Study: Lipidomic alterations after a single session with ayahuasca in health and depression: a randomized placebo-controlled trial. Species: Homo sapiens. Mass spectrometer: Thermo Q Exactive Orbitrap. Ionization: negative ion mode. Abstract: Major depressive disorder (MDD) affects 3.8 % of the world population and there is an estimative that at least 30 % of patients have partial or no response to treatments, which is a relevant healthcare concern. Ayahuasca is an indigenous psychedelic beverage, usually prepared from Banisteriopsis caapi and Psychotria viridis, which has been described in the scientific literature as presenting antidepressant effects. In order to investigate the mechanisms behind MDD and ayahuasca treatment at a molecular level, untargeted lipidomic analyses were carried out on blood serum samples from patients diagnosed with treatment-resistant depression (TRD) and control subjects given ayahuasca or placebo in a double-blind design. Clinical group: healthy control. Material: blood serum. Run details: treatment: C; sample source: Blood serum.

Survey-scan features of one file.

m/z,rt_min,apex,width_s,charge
413.8238,0.52,1.1e5,23,-
550.8598,0.53,1.0e5,23,-
625.8402,0.53,9.3e4,13,-
628.7465,0.54,3.3e5,24,-
382.0295,0.54,1.1e5,18,-
548.8624,0.54,9.6e4,12,-
451.8750,0.55,2.2e5,18,-
436.8582,0.55,1.3e5,30,-
552.7665,0.55,1.3e5,28,-
392.8508,0.55,7.6e4,23,-
307.9932,0.56,2.8e5,18,-
188.8976,0.56,2.4e5,17,-
572.8054,0.56,2.2e5,30,-
512.8384,0.56,1.8e5,26,1
230.9348,0.56,1.3e5,13,-
163.0401,0.56,8.3e4,20,-
547.8628,0.57,2.6e5,15,-
433.9551,0.57,2.0e5,15,1
385.9705,0.59,2.1e5,15,-
125.9000,0.59,2.0e5,15,-
190.8946,0.59,1.7e5,18,-
452.0722,0.59,1.1e5,18,-
172.9657,0.59,1.0e5,12,-
381.0325,0.60,1.8e5,18,-
546.2590,0.61,1.4e5,16,-
458.0100,0.61,1.3e5,18,-
172.9499,0.61,9.2e4,7,-
225.7959,0.61,7.8e4,10,-
375.8940,0.62,2.1e5,26,-
405.2858,0.62,8.0e4,29,-
278.0006,0.64,3.5e5,19,-
130.9922,0.64,2.2e5,11,-
332.8840,0.64,1.3e5,21,-
209.9690,0.65,3.7e5,11,-
654.8087,0.65,9.4e4,9,-
376.8915,0.66,1.1e5,23,-
256.9580,0.66,8.8e4,7,-
357.9746,0.66,8.3e4,14,-
696.7717,0.67,1.7e5,4,2
282.9483,0.67,9.3e4,22,-
617.7372,0.69,4.5e5,4,2
238.0775,0.69,4.1e5,4,2
246.0748,0.69,1.5e5,2,-
356.9765,0.69,1.4e5,13,-
147.9630,0.69,8.2e4,4,-
314.8733,0.69,8.2e4,18,-
141.0111,0.70,2.0e5,10,-
255.9604,0.70,1.3e5,11,-
316.9253,0.70,1.1e5,27,-
225.0599,0.70,1.1e5,4,-
148.9700,0.70,1.0e5,7,-
297.0081,0.70,9.2e4,6,-
414.8866,0.71,2.7e5,10,-
336.9642,0.71,1.8e5,7,-
474.8537,0.71,1.6e5,16,-
336.9096,0.71,1.5e5,7,-
125.0431,0.71,1.1e5,18,-
534.8201,0.71,9.2e4,14,-
387.0263,0.71,8.8e4,4,-
194.9398,0.71,8.4e4,13,-
396.9307,0.72,3.1e5,7,-
125.9002,0.72,1.8e5,11,-
276.9430,0.72,1.3e5,4,-
141.0610,0.72,1.2e5,10,-
381.0090,0.72,1.0e5,6,-
430.9908,0.74,2.1e5,8,-
350.8501,0.74,1.8e5,2,-
142.9097,0.74,1.2e5,4,-
290.8834,0.74,1.2e5,4,-
115.9207,0.74,1.0e5,32,-
372.8858,0.74,9.2e4,6,-
165.0054,0.75,4.0e5,5,-
230.9166,0.75,1.7e5,12,-
167.8367,0.76,4.0e5,5,-
173.0090,0.76,4.0e5,4,-
252.8842,0.76,3.5e5,4,-
254.8822,0.76,3.2e5,4,-
147.0299,0.76,3.0e5,5,-
243.1236,0.76,2.3e5,7,-
279.9180,0.76,2.3e5,4,-
201.0407,0.76,2.1e5,3,-
297.1707,0.76,1.8e5,5,-
175.0610,0.76,1.7e5,5,-
194.9557,0.76,1.7e5,5,-
199.0110,0.76,1.6e5,4,-
312.9084,0.76,1.5e5,4,-
410.7319,0.76,1.5e5,4,-
432.9876,0.76,1.4e5,6,-
139.0071,0.76,1.3e5,6,-
219.0511,0.76,1.2e5,4,-
152.9864,0.76,1.2e5,3,-
261.1344,0.76,1.2e5,9,-
323.0212,0.76,1.2e5,6,-
227.9973,0.76,1.1e5,3,-
315.1812,0.76,1.0e5,8,-
205.0355,0.76,1.0e5,3,-
431.2286,0.76,9.1e4,15,-
313.1295,0.76,8.9e4,6,-
174.9469,0.76,8.3e4,5,-
191.0197,0.77,4.3e5,4,-
174.0407,0.77,4.1e5,4,-
129.0194,0.77,4.1e5,6,-
230.0167,0.77,3.8e5,4,-
425.0533,0.77,3.8e5,5,-
126.9051,0.77,3.6e5,5,-
173.0819,0.77,3.6e5,5,-
234.8592,0.77,3.5e5,4,-
202.9973,0.77,3.4e5,5,-
136.8632,0.77,3.4e5,5,-
136.8916,0.77,3.2e5,4,-
259.1188,0.77,3.2e5,5,-
177.0404,0.77,3.1e5,4,-
201.0768,0.77,2.6e5,5,-
255.0877,0.77,2.6e5,5,-
133.9917,0.77,2.5e5,4,-
146.8667,0.77,2.5e5,4,-
217.0716,0.77,2.3e5,4,-
229.1081,0.77,2.2e5,5,-
189.0769,0.77,2.1e5,4,-
156.9157,0.77,2.1e5,4,-
183.0159,0.77,2.1e5,4,-
251.9809,0.77,2.0e5,7,-
236.8564,0.77,1.9e5,4,-
257.1032,0.77,1.9e5,6,-
292.8180,0.77,1.8e5,4,-
229.0716,0.77,1.8e5,4,-
444.6739,0.77,1.8e5,4,-
261.0978,0.77,1.8e5,5,-
204.9940,0.77,1.6e5,7,-
317.1240,0.77,1.6e5,4,-
301.1657,0.77,1.6e5,6,-
157.9083,0.77,1.5e5,3,-
188.0565,0.77,1.4e5,4,-
241.0719,0.77,1.4e5,7,-
271.1189,0.77,1.4e5,8,-
562.5881,0.77,1.3e5,5,-
135.8948,0.77,1.3e5,4,-
197.0819,0.77,1.3e5,7,-
233.0666,0.77,1.3e5,4,-
347.1714,0.77,1.2e5,3,-
352.7735,0.77,1.2e5,4,-
174.9874,0.77,1.2e5,4,-
285.2073,0.77,1.1e5,23,-
269.1397,0.77,1.0e5,8,-
259.1552,0.77,1.0e5,9,-
490.9579,0.77,9.6e4,4,-
183.0047,0.77,8.2e4,9,-
231.0872,0.78,4.1e5,4,-
132.9543,0.78,4.0e5,5,-
165.0193,0.78,3.8e5,6,-
182.0320,0.78,3.6e5,4,-
159.0662,0.78,3.0e5,7,-
174.9375,0.78,2.8e5,3,-
153.0193,0.78,2.7e5,4,-
245.0489,0.78,2.7e5,5,-
335.0493,0.78,2.6e5,5,-
163.0249,0.78,2.5e5,4,-
273.0982,0.78,2.5e5,4,-
144.8697,0.78,2.5e5,4,-
281.9734,0.78,2.5e5,6,-
245.0667,0.78,2.4e5,4,-
289.1293,0.78,2.4e5,6,-
171.8318,0.78,2.4e5,5,-
287.1138,0.78,2.3e5,4,-
154.8808,0.78,2.3e5,4,-
224.9796,0.78,2.3e5,5,-
215.1286,0.78,2.3e5,4,-
219.0874,0.78,2.2e5,4,-
355.0349,0.78,2.2e5,4,-
272.7950,0.78,2.1e5,5,-
159.0298,0.78,2.0e5,5,-
330.7537,0.78,1.9e5,4,-
233.1029,0.78,1.8e5,4,-
257.1395,0.78,1.7e5,10,-
168.9142,0.78,1.7e5,4,-
330.9190,0.78,1.7e5,4,-
315.1449,0.78,1.6e5,7,-
199.0070,0.78,1.6e5,3,-
246.9051,0.78,1.6e5,4,-
319.1397,0.78,1.6e5,4,-
560.5908,0.78,1.5e5,4,-
275.0562,0.78,1.5e5,4,-
329.1523,0.78,1.5e5,4,-
562.9968,0.78,1.5e5,4,-
307.1399,0.78,1.5e5,3,-
215.0562,0.78,1.4e5,4,-
199.0378,0.78,1.4e5,3,-
287.1501,0.78,1.4e5,4,-
182.0459,0.78,1.4e5,5,-
241.1445,0.78,1.4e5,19,-
170.9112,0.78,1.3e5,4,-
231.1237,0.78,1.3e5,6,-
357.0077,0.78,1.3e5,4,-
253.1445,0.78,1.3e5,14,-
255.1604,0.78,1.3e5,6,-
225.1132,0.78,1.2e5,12,-
231.0509,0.78,1.2e5,4,-
350.7766,0.78,1.2e5,3,-
115.0037,0.78,1.2e5,5,-
247.1185,0.78,1.0e5,4,-
